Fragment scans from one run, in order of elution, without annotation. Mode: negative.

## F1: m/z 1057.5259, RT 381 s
strong (>30%): 377.1624 693.2933 128.0363 129.1599 182.0412 227.0519 227.8318 241.0027 271.0605 288.1204 316.0727 323.0236 408.9878 448.1862 486.2112 531.1502 586.4543 588.2356 617.2805 660.6115 671.3061 675.1529

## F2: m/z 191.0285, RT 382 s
strong (>30%): 57.0347 59.0172 87.0118 68.9979 72.9974 75.0102 83.0148 102.9834 129.0131
medium (5-30%): 43.0224 55.0173 71.0156 76.9456 81.0369 85.0281 106.9775 121.0349 124.0106 132.9242 146.0269 147.0459 163.0464

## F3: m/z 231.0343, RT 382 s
strong (>30%): 102.0557 61.9902 128.0396 146.0439 87.0079 103.0619 171.1036
medium (5-30%): 44.0171 45.9949 58.0281 59.0161 72.0126 74.0240 82.0382 84.0101 85.0281 95.0493 98.0275 99.0360 100.0385 111.0045 112.0835

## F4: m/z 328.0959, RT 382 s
strong (>30%): 41.9981 61.9902 87.0459 113.0258 114.0530 131.0337 138.0422 146.0473 181.0454 257.1513 83.0519 101.0276 102.0515 128.0365 140.0123 151.9981 169.1004 177.9914 215.0229 241.0247 58.0303 58.9967

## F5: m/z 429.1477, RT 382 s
strong (>30%): 369.2490 89.0277 113.0213 135.0323 161.0411 333.2289 351.2462 59.0172 87.0105 131.0707 145.0199 173.0965 191.0542 195.0256 321.0240 340.1653 384.2368 393.0884 411.0711
medium (5-30%): 61.9902 62.9621 71.0108

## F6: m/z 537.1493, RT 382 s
strong (>30%): 152.9977 195.0491 244.0800 445.0800
medium (5-30%): 78.9618 113.0303 146.0422 159.0251 172.0977 173.0355 179.0448 227.0245 349.1581 368.0403 402.1845 405.1689 87.0053 129.0163 135.9729 137.0681 364.0851 365.1021

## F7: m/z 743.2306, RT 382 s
strong (>30%): 241.0094 146.0507 483.3279 496.2219 552.0611
medium (5-30%): 169.0565 175.0247 194.0358 203.0568 228.1397 248.9584 263.0667 283.0858 308.0546 322.1178 489.0511 498.1897 501.0702 503.2336 505.0195 528.1880 546.2552

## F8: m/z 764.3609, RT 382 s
strong (>30%): 743.1886
medium (5-30%): 257.0747 617.0331 146.0439 225.0870 311.1653 312.1750 601.2316 743.3227 746.2988 99.0598 100.0441 110.0236 112.0419 125.0361 153.1003 154.0564 183.0762 197.0858 198.0477 205.0824 234.0679

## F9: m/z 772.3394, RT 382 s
strong (>30%): 764.3271
medium (5-30%): 530.0144 530.2927 702.3220 709.4383 155.0417 157.0130 183.0781 211.0724 232.0919 244.0602 276.0836 318.1200 325.0881 346.1449 365.1182 380.1488 456.0872 466.0813 488.2465 506.3405 523.2775

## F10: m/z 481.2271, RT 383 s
strong (>30%): 142.0500
medium (5-30%): 241.0138 83.0186 55.0152 89.0290 96.9660 98.0609 113.0318 122.9767 154.0198 199.1052 202.0747 338.9663 432.0664 437.2522 59.0118 80.9636 95.0301 125.0157 253.1780 256.0595 286.1489

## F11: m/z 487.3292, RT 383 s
strong (>30%): 146.0456 427.1468 88.0386 124.0090 173.1095 241.0072 323.0188 341.1535 358.1646 469.1932 481.2046 61.9913 139.0761 143.0467 145.0115 154.0564 160.8860 172.0719 175.0284 316.1304 323.1653 338.0923

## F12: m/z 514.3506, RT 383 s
strong (>30%): 61.9880

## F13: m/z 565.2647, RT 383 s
strong (>30%): 175.0712
medium (5-30%): 87.0092 521.2157 145.0605 244.0822 418.0067 477.1839 100.0371 112.9556 127.0525 146.0439 216.0587 241.0138 313.1068 357.1414 432.0314 464.1810 504.9879

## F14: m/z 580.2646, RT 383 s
strong (>30%): 197.0956 565.2441 61.9880 142.0517 175.0786 241.0116 268.0498 401.1621 432.0197 433.0280 508.1192 521.2253 535.1223 72.0174 87.0092 103.0063 113.0228 122.9814 124.0106 414.1912 421.0866 421.2020

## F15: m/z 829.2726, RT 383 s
strong (>30%): 681.9843 241.0181 432.0022 580.2198 586.9961 587.2310 695.9791 811.2518 826.6260 96.9618 147.0289 165.0335 195.0648 249.0538 294.9929 364.0154 399.1016 437.0025 450.1612 474.0089 481.0289 490.0958

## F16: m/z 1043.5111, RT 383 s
strong (>30%): 829.2422
medium (5-30%): 829.4041 1040.1547 1041.3380 1041.9366 46.8981 167.0435 241.0138 246.7328 337.0389 453.1986 482.1793 513.2958 516.2993 556.3055 562.0912 575.2410 585.5975 587.2038 852.2067 859.3970 878.1356

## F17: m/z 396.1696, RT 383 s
strong (>30%): 241.0094 132.0281
medium (5-30%): 205.0763 78.9606 88.0465 115.0442 143.0316

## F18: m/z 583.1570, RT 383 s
strong (>30%): 241.0116
medium (5-30%): 246.0952

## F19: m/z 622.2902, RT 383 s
strong (>30%): 232.0963 188.0669 389.1613 578.1467
medium (5-30%): 87.0079 241.0116 578.2683 61.9880 100.0385 113.0378 132.0281 168.0275 171.0338 175.0303 200.0800 244.0866 257.1085 302.0926 371.1553 380.0639 407.1543 534.2547

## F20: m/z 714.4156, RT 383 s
strong (>30%): 188.0553 232.0941 456.2523 622.1753 670.2730 684.3278 696.2794 102.9549 245.0184 257.9677 261.9965 271.1741 272.0450 277.0699 283.1190 292.0844 313.1442 331.0928 548.1553 550.3158 559.2794 559.9509

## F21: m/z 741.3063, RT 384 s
strong (>30%): 714.3652
medium (5-30%): 434.1898 701.2164 113.0273 173.0633 175.0266 180.0711 191.0251 218.0089 225.0702 234.0378 240.2726 241.0225 283.1024 300.9799 415.1728 429.0106 452.0745 455.1423 466.1845 467.1499 555.1660

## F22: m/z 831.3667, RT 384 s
strong (>30%): 741.2476 241.0094 505.0227 588.9930 787.2599 175.0526 191.0173 236.0307 274.9523 288.1207 289.0230 333.0442 355.0253 421.1703 425.1625 432.9286 447.9843 461.5476 465.0928 467.1438 474.2231 595.1548

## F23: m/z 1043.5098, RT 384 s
strong (>30%): 831.3236
medium (5-30%): 1040.2091 582.1306 833.3995 1025.1394

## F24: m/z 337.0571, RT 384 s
strong (>30%): 99.0095 131.0354 193.0329 55.0184 59.0161 61.9858 71.0180 72.9963 85.0268 89.0250 101.0277 103.0034 113.0273 115.0080 133.0361 78.9169 104.0415 116.0079 129.0195 143.0030 146.0456 149.0414

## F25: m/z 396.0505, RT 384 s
strong (>30%): 132.0314 241.0073
medium (5-30%): 205.0764 59.0129 78.9593 83.0110 143.0417 72.9879 86.0236 88.0452 96.9729 99.0053 115.0397 157.0007 209.0072 223.0004
weak (<5%): 71.0144 89.0303 91.0881 101.0192 108.0485 112.0077

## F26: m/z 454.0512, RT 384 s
strong (>30%): 182.0111 340.0332
medium (5-30%): 61.9880 124.0075 132.0266 138.0175 271.0215 328.0646 115.0080 129.0115 136.0106 164.0385 173.0060 175.0266 192.0326 208.0231 292.1205 304.0180 322.0346 372.0087 448.1301 271.3293

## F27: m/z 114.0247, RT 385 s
strong (>30%): 42.0054 68.0128 72.0055 43.0187

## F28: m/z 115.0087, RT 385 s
strong (>30%): 41.0022 43.0197 97.9566

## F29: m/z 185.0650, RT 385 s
strong (>30%): 68.9956 71.0144 83.0097 96.0590 102.0302 105.0156

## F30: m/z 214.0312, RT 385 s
strong (>30%): 132.0298 70.0302 71.0168 88.0373 109.0206 115.0065 154.0006 59.0161 78.9631 126.0045 126.9860 140.0074 152.0519 152.9995
medium (5-30%): 57.9778 69.0108 81.0382 85.0411 86.0302 90.0076 94.1308 98.0651

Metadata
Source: Haliotis discus hannai
Acquired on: ABI Sciex 5600 TripleTOF
Sample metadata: treatment: 31 °C acute heat for 3 hours; method: negative ion mode, HILIC; material: hepatopancreas; acclimation: 30 °C for 62 days; chromatography: HILIC; Acquity UPLC BEH Amide (100 x 2.1mm, 1.7µm); heat exposure: group H exposure to 31°C for 3hours
Dataset: Metabolomics Adaptation of Juvenile Pacific Abalone Haliotis discus hannai to Heat Stress
Accession: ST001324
